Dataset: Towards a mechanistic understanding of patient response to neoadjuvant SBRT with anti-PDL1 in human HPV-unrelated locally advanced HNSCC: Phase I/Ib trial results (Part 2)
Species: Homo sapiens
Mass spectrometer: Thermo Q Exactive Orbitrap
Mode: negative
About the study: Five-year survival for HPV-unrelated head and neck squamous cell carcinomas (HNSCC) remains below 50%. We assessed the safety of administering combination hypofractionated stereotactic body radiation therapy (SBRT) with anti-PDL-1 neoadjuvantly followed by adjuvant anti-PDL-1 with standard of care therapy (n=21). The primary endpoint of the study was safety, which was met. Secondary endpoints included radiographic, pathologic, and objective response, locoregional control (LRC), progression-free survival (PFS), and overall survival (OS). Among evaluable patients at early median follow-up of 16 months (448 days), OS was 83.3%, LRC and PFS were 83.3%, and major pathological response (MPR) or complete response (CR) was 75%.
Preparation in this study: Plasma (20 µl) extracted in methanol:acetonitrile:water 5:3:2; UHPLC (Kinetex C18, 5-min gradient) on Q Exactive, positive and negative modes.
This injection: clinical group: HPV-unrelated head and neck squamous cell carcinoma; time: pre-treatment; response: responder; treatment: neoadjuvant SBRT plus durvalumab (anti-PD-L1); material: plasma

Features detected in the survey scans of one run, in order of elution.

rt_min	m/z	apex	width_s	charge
4.62	102.026	4.2e3	4	-
4.62	126.864	4.0e3	5	-
4.64	377.005	5.8e3	4	-
4.64	105.029	5.3e3	14	-
4.64	133.013	4.8e3	5	-
4.64	199.097	4.6e3	2	-
4.64	184.915	4.6e3	3	-
4.64	290.945	4.5e3	6	-
4.64	148.039	3.9e3	4	-
4.65	131.035	1.8e4	5	-
4.65	183.066	5.9e3	5	-
4.65	156.954	5.7e3	9	-
4.65	156.056	4.9e3	13	-
4.65	203.057	4.3e3	2	-
4.65	158.046	5.4e3	27	-
4.66	160.938	4.4e3	5	-
4.67	79.016	8.4e3	11	-
4.67	145.014	7.7e3	15	-
4.67	100.014	6.4e3	15	-
4.67	83.995	3.8e3	4	-
4.69	338.988	4.2e3	7	-
4.69	165.066	3.9e3	3	-
4.69	172.105	3.8e3	3	-
4.69	163.951	4.3e3	5	-
4.70	156.000	4.7e3	6	-
4.70	180.972	4.6e3	3	-
4.70	155.035	4.4e3	5	-
4.71	129.018	9.8e3	8	-
4.72	218.963	4.8e3	7	-
4.72	184.915	4.4e3	2	-
4.73	124.954	4.9e3	5	-
4.73	242.825	6.8e3	10	-
4.73	76.011	5.7e3	9	-
4.73	130.094	5.5e3	4	-
4.73	154.086	5.4e3	3	-
4.73	109.022	5.1e3	4	-
4.73	142.995	5.0e3	3	-
4.73	128.003	5.0e3	8	-
4.73	181.072	4.9e3	3	-
4.74	140.070	6.1e3	15	-
4.74	144.044	5.8e3	4	-
4.74	141.984	5.1e3	8	-
4.74	194.988	4.9e3	6	-
4.74	83.049	4.8e3	18	-
4.74	196.894	4.5e3	3	-
4.74	96.031	4.5e3	6	-
4.75	148.014	6.6e3	19	-
4.75	166.025	6.0e3	21	-
4.76	131.035	1.6e4	6	-
4.76	129.018	9.8e3	8	-
4.77	173.056	5.6e3	4	-
4.77	199.921	5.2e3	6	-
4.77	133.013	4.8e3	4	-
4.77	183.138	4.2e3	6	-
4.77	235.973	6.8e3	4	-
4.77	346.055	6.6e3	10	-
4.77	116.070	6.6e3	11	-
4.77	178.858	6.3e3	5	-
4.77	126.864	6.1e3	5	-
4.77	174.860	5.8e3	6	-
4.77	75.027	5.6e3	6	-
4.77	180.077	5.4e3	10	-
4.77	118.028	5.3e3	15	-
4.77	391.021	4.5e3	8	-
4.77	162.055	3.8e3	6	-
4.78	131.045	9.3e3	8	-
4.78	146.965	4.3e3	5	-
4.79	136.971	5.1e3	4	-
4.82	206.871	4.7e3	8	-
4.82	153.054	4.2e3	12	-
4.82	239.077	5.7e3	8	-
4.83	131.045	1.1e4	10	-
4.83	124.954	5.9e3	4	-
4.83	130.086	5.9e3	7	-
4.83	129.988	5.7e3	6	-
4.83	161.937	5.4e3	9	-
4.83	158.089	5.1e3	6	-
4.83	202.902	4.9e3	8	-
4.83	153.091	4.5e3	2	-
4.83	81.008	4.0e3	3	-
4.84	138.055	5.8e3	10	-
4.84	154.086	4.5e3	3	-
4.85	106.003	5.5e3	8	-
4.85	139.075	5.0e3	9	-
4.85	185.056	4.0e3	6	-
4.86	131.035	1.4e4	3	-
4.86	145.024	5.8e3	13	-
4.86	111.038	4.5e3	5	-
4.86	115.002	7.9e3	9	-
4.86	139.039	6.2e3	14	-
4.86	76.011	5.5e3	8	-
4.86	124.002	5.3e3	3	-
4.86	124.058	5.1e3	20	-
4.86	126.863	4.6e3	7	-
4.86	157.024	4.3e3	5	-
4.86	96.031	4.2e3	8	-
4.87	163.025	5.5e3	3	-
4.88	234.983	3.9e3	3	-
4.90	131.035	1.2e4	3	-
4.90	129.018	1.0e4	4	-
